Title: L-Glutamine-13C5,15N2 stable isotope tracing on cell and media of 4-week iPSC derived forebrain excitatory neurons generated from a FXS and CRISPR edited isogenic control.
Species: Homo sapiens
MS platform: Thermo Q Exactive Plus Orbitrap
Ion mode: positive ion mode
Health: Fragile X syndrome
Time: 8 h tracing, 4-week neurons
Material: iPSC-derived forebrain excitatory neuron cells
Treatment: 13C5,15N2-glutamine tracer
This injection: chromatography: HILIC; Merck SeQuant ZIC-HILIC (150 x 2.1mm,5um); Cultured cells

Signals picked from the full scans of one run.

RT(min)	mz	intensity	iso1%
2.54	553.126	1.3e6	24
2.56	131.118	4.5e6	-
2.56	111.092	1.6e6	-
2.59	130.159	2.2e6	-
2.59	127.087	1.6e6	-
2.61	160.076	2.7e7	-
2.61	114.092	2.9e6	6
2.66	267.145	2.7e6	13
2.66	111.092	1.5e6	-
2.68	161.079	3.4e6	4
2.68	171.149	3.0e6	-
2.71	88.076	4.5e6	-
2.71	72.081	1.1e6	-
2.73	83.061	1.3e6	6
2.78	131.118	4.9e6	-
2.78	116.071	1.9e6	-
2.78	147.113	1.6e6	-
2.78	72.081	1.2e6	-
2.80	178.123	2.4e6	11
2.80	111.092	1.9e6	-
2.83	171.149	3.0e6	-
2.83	143.082	2.8e6	7
3.07	88.076	4.2e6	-
3.07	79.022	2.5e6	4
3.07	174.055	1.7e6	12
3.09	123.056	6.5e7	-
3.12	355.063	2.6e6	20
3.14	146.060	1.2e6	10
3.16	79.022	3.6e6	3
3.19	167.093	1.4e7	-
3.19	202.180	5.1e6	10
3.19	116.071	1.7e6	-
3.19	124.053	1.3e6	8
3.21	123.056	1.6e8	7
3.21	74.097	4.7e6	-
3.21	130.159	2.2e6	-
3.21	164.082	1.0e6	13
3.26	111.092	1.9e6	-
3.28	97.040	1.3e6	4
3.31	167.093	2.4e7	7
3.31	131.118	3.0e6	-
3.40	263.096	4.9e6	14
3.40	88.076	4.4e6	-
3.60	88.076	4.5e6	-
3.60	113.108	2.6e6	-
3.67	146.027	4.2e6	6
3.67	116.071	1.6e6	-
3.72	74.097	5.2e6	-
3.77	168.066	5.7e7	9
3.81	150.055	5.6e7	0
3.81	151.058	4.9e6	4
3.81	167.082	1.2e6	11
3.93	116.071	1.6e6	-
3.98	111.092	1.9e6	-
4.13	74.097	6.0e6	-
4.13	171.113	2.3e6	-
4.13	268.104	1.2e6	10
4.15	335.106	4.0e6	18
4.15	113.108	3.1e6	-
4.15	130.159	2.1e6	-
4.15	72.081	1.5e6	-
4.15	147.113	1.1e6	-
4.22	74.097	5.5e6	-
4.34	251.070	7.9e6	8
4.37	305.124	3.0e7	15
4.39	111.092	1.7e6	-
4.42	242.100	2.4e6	9
4.44	220.118	5.4e7	9
4.44	202.107	1.9e6	12
4.46	113.108	2.9e6	-
4.49	290.123	3.0e6	14
4.49	72.081	1.4e6	-
4.49	100.113	1.1e6	10
4.51	114.067	1.3e6	-
4.53	328.139	4.2e7	17
4.56	310.128	1.6e7	16
4.56	350.121	3.3e6	17
4.56	423.206	2.5e6	22
4.56	111.092	1.6e6	-
4.56	160.043	1.4e6	9
4.56	245.095	1.3e6	-
4.58	354.120	6.3e6	-
4.58	355.112	1.6e6	17
4.58	166.086	1.5e6	-
4.61	114.067	1.9e6	5
4.63	88.076	4.1e6	-
4.63	309.127	3.9e6	-
4.68	375.098	2.3e6	16
4.68	72.081	1.5e6	-
4.70	353.116	3.6e7	-
4.70	103.055	3.2e6	-
4.73	316.137	2.9e6	19
4.73	100.113	1.1e6	-
4.75	237.087	1.3e6	13
4.75	213.098	1.1e6	-
4.77	171.113	3.1e6	-
4.80	72.081	1.5e6	-
4.82	166.086	3.3e8	10
4.82	120.081	2.4e8	9
4.82	103.055	1.4e7	10
4.82	144.081	8.8e6	14
4.82	118.065	7.3e6	9
4.82	172.106	3.6e6	-
4.82	190.086	3.1e6	16
4.82	207.113	3.1e6	-
4.82	131.049	2.5e6	11
4.82	107.050	2.2e6	-
4.82	91.055	1.8e6	-
4.84	149.060	3.0e6	13
4.84	126.101	2.4e6	-
4.84	167.084	1.4e6	-
4.87	166.092	2.1e6	-
4.87	120.085	1.8e6	14
4.89	277.148	1.6e7	-
4.89	166.080	2.2e6	-
4.89	294.168	1.8e6	-
4.89	168.093	1.1e6	-
4.91	230.139	3.7e6	14
4.91	294.172	1.6e6	-
4.91	166.081	1.5e6	-
4.91	97.076	1.2e6	-
4.96	330.060	3.4e8	10
4.96	294.155	2.9e8	13
4.96	276.144	1.2e8	-
4.96	258.134	4.4e6	16
4.96	248.149	2.5e6	23
4.96	278.149	1.8e6	11
4.99	659.113	8.9e6	24
4.99	371.086	4.7e6	14
5.01	88.076	4.2e6	-
5.01	330.039	2.2e6	-
5.03	137.046	3.5e6	-
5.03	330.076	1.5e6	-
5.03	240.123	1.1e6	-
5.10	136.062	6.8e6	-
5.10	116.071	2.0e6	-
5.10	551.169	1.7e6	25
5.10	541.148	1.5e6	-
5.10	97.076	1.1e6	-
5.13	88.076	4.6e6	-
5.13	169.097	2.3e6	6
5.13	72.081	1.8e6	7
5.13	152.071	1.7e6	7
5.15	74.097	5.9e6	-
5.15	253.085	2.2e6	7
5.17	86.097	3.6e7	-
5.17	115.123	1.1e6	-
5.20	133.099	1.4e6	-
5.22	212.095	1.9e7	7
5.22	116.071	2.1e6	-
5.25	133.105	2.2e7	4
5.25	222.116	8.2e6	10
5.25	171.113	3.7e6	-
5.25	209.092	1.0e6	12
5.27	132.102	3.3e8	7
5.27	221.092	3.6e6	12
5.27	294.100	3.4e6	12
5.27	203.082	2.2e6	9
5.29	86.097	1.1e8	6
5.29	312.111	1.1e7	13
5.29	277.062	3.4e6	7
5.29	568.159	2.7e6	19
5.29	139.119	2.1e6	-
5.29	532.253	1.6e6	21
5.29	72.081	1.6e6	-
5.29	353.210	1.1e6	18
5.32	173.129	5.2e6	8
5.32	132.097	2.4e6	-
5.32	297.159	1.7e6	-
5.34	133.099	3.0e6	-
5.34	500.190	1.1e6	-
5.36	74.097	4.9e6	-
5.39	198.087	2.9e6	-
5.39	550.210	1.1e6	-
5.43	284.164	1.0e7	12
5.43	239.117	7.0e6	-
5.43	477.233	1.6e6	-
5.43	450.194	1.4e6	-
5.46	239.081	2.6e6	-
5.46	204.123	1.6e6	-
5.48	239.119	1.4e7	-
5.50	239.076	2.5e6	-
5.55	953.402	1.2e7	48
5.55	99.091	2.8e6	-
5.55	79.478	2.2e6	-
5.55	119.300	1.6e6	-
5.57	239.106	2.9e9	9
5.57	477.205	7.2e8	19
5.57	715.303	4.8e7	30
5.57	370.200	2.6e7	17
5.57	240.104	1.5e7	-
5.57	953.902	2.1e6	-
5.57	834.352	1.0e6	-
5.60	152.037	2.0e6	-
5.60	221.095	1.5e6	-
5.62	239.122	7.9e6	-
5.62	239.083	6.4e6	-
5.62	239.068	3.1e6	-
5.62	239.145	2.5e6	-
5.62	477.251	2.0e6	-
5.62	242.098	1.1e6	-
5.64	132.102	1.2e8	-
5.64	239.149	1.8e6	-
5.67	133.032	7.4e6	-
5.67	238.985	2.0e6	-
5.69	131.118	6.5e6	-
5.72	130.159	7.7e6	-
5.72	367.150	3.3e6	16
5.72	88.076	3.0e6	-
5.74	518.238	1.8e7	21
5.74	388.157	6.6e6	16
5.74	118.087	1.6e6	-
5.74	234.134	1.1e6	-
5.76	280.139	8.4e7	12
5.76	150.058	5.9e7	5
5.76	262.128	4.9e7	11
5.76	133.032	2.0e7	6
5.76	104.053	6.6e6	-
5.76	267.064	2.4e6	8
5.76	244.118	1.7e6	-
5.76	102.055	1.2e6	-
5.76	146.060	1.1e6	-
5.79	188.071	2.1e7	11
5.79	205.097	1.7e7	11
5.79	443.196	4.2e6	23
5.79	156.072	1.8e6	-
5.79	216.123	1.8e6	-
5.81	130.159	7.8e6	10
5.83	74.097	6.4e6	-
5.83	737.286	3.7e6	30
5.86	113.108	3.1e6	-
5.86	171.113	2.9e6	-
5.88	499.187	6.2e6	19
5.88	354.079	1.8e6	15
5.93	139.050	3.6e6	7
5.93	138.055	3.5e6	10
5.93	111.092	1.3e6	-
5.95	261.088	1.1e7	9
5.95	277.062	4.3e6	9
5.95	114.092	1.1e6	-
5.98	74.097	6.8e6	-
5.98	115.123	1.4e6	-
5.98	123.056	1.3e6	-
6.00	251.070	1.4e6	8
6.00	301.093	1.2e6	13
6.12	113.108	3.6e6	-
6.17	111.092	1.4e6	-
6.19	72.081	4.6e6	-
6.19	88.076	4.6e6	-
6.22	131.118	4.3e6	-
6.22	100.112	1.3e6	8
6.29	72.081	3.4e7	-
6.31	127.050	1.5e6	5
6.34	72.081	8.5e7	-
6.36	222.116	7.3e6	10
6.36	171.113	3.4e6	10
6.36	129.102	1.7e6	8
6.36	354.079	1.4e6	14
6.39	118.086	2.4e8	6
6.39	72.081	1.0e8	0
6.39	159.113	3.3e6	8
6.39	119.084	1.2e6	-
6.39	162.050	1.1e6	7
6.41	278.123	2.5e6	12
6.41	123.103	1.3e6	-
6.43	73.085	5.3e6	3
6.43	119.084	1.1e6	-
6.43	223.075	1.0e6	12
6.48	86.097	2.6e6	-
6.53	88.076	4.2e6	-
6.55	119.090	3.4e6	-
6.58	293.171	4.2e7	13
6.58	136.076	3.4e6	-
6.58	130.159	1.8e6	-
6.58	173.129	1.6e6	11
6.58	504.258	1.1e6	25
6.60	70.066	1.1e7	8
6.63	116.071	2.5e8	6
6.63	121.088	1.0e7	-
6.63	147.044	2.5e6	-
6.63	157.097	1.8e6	8
6.65	344.134	2.0e7	16
6.65	74.097	7.6e6	-
6.65	113.108	5.3e6	-
6.65	326.123	4.9e6	17
6.65	224.113	1.5e6	-
6.65	117.068	1.1e6	-
6.65	90.092	1.0e6	7
6.67	70.066	1.2e7	8
6.67	366.116	1.2e7	17
6.67	382.090	2.0e6	18
6.67	115.123	1.5e6	10
6.70	158.092	1.2e6	-
6.72	130.159	2.1e6	-
6.72	111.092	1.9e6	-
6.72	90.092	1.4e6	5
6.72	188.101	1.1e6	-
6.74	182.081	1.0e8	10
6.74	136.076	2.8e7	8
6.74	165.055	2.6e7	10
6.74	123.044	1.0e7	6
6.74	119.049	5.7e6	8
6.74	147.044	5.4e6	10
6.74	88.076	4.7e6	-
6.74	91.055	3.5e6	7
6.74	147.113	2.9e6	-
6.74	250.051	2.8e6	7
6.74	95.050	2.0e6	7
6.74	118.065	1.6e6	11
6.77	171.113	2.8e6	-
6.77	86.097	2.2e6	-
6.77	251.160	1.1e6	14
6.79	234.077	7.1e6	7
6.79	226.045	1.6e6	13
6.79	244.098	1.1e6	14
6.82	277.083	2.9e6	8
6.82	255.101	2.9e6	9
6.86	130.159	2.0e6	-
6.89	132.102	4.7e6	-
6.96	122.081	2.7e7	4
6.96	104.071	2.5e6	6
7.01	72.081	3.4e6	-
7.01	148.043	1.6e6	6
7.03	162.112	2.4e8	8
7.03	256.119	2.3e6	5
7.03	86.097	2.3e6	-
7.06	88.076	4.6e6	-
7.08	104.071	2.3e6	-
7.08	114.092	1.1e6	10
7.10	206.103	1.4e6	-
7.13	113.108	4.2e6	-
7.13	224.113	2.1e6	9
7.15	131.118	3.4e6	-
7.15	123.055	1.6e6	-
7.15	210.017	1.1e6	9
7.18	188.035	8.6e6	6
7.20	166.053	3.5e7	5
7.20	149.027	4.0e6	6
7.20	113.108	4.0e6	-
7.22	136.062	1.2e6	-
7.25	115.123	1.3e6	-
7.27	255.101	3.9e7	8
7.27	277.083	1.4e6	9
7.32	212.095	2.6e7	8
7.34	328.106	7.2e6	12
7.34	168.077	4.9e6	8
7.34	132.102	3.8e6	-
7.37	310.095	1.6e6	15
7.42	282.118	6.3e7	11
7.42	264.108	3.5e7	10
7.42	246.097	4.7e6	12
7.46	284.134	2.8e7	-
7.46	136.062	1.2e6	-
7.49	88.076	4.6e6	-
7.49	113.108	4.2e6	-
7.49	131.118	2.9e6	-
7.51	306.116	2.3e6	13
7.53	132.102	4.0e6	-
7.53	285.137	3.0e6	14
7.53	171.113	2.6e6	-
7.53	74.061	1.1e6	-
7.56	304.100	8.8e6	11
7.56	174.087	2.1e6	8
7.58	116.071	2.8e6	-
7.58	86.097	2.1e6	-
7.58	313.086	1.0e6	-
7.61	307.026	1.3e6	-
7.63	74.061	6.5e6	-
7.63	104.071	1.7e6	5
7.65	171.113	3.8e6	-
7.65	86.097	2.1e6	-
7.65	162.076	1.9e6	8
7.65	407.075	1.4e6	16
7.65	244.079	1.1e6	-
7.68	391.101	1.4e7	14
7.68	234.077	1.1e7	7
7.68	203.053	6.4e6	6
7.68	244.098	4.2e6	11
7.68	88.076	3.8e6	-
7.68	261.088	3.7e6	16
7.68	390.105	3.5e6	-
7.68	194.102	2.9e6	8
7.68	357.132	2.9e6	15
7.68	379.114	1.7e6	13
7.68	144.066	1.1e6	7
7.70	234.097	5.5e6	9
7.70	252.108	2.9e6	13
7.72	120.066	1.4e8	0
7.72	102.055	2.9e7	5
7.72	74.061	2.8e7	4
7.72	213.090	1.3e6	-
7.72	176.092	1.3e6	-
7.75	217.062	3.3e7	6
7.75	195.080	1.4e7	6
7.75	121.069	6.6e6	13
7.75	233.036	4.1e6	7
7.75	258.088	2.6e6	6
7.75	235.072	1.9e6	-
7.75	314.138	1.8e6	-
7.75	161.092	1.3e6	-
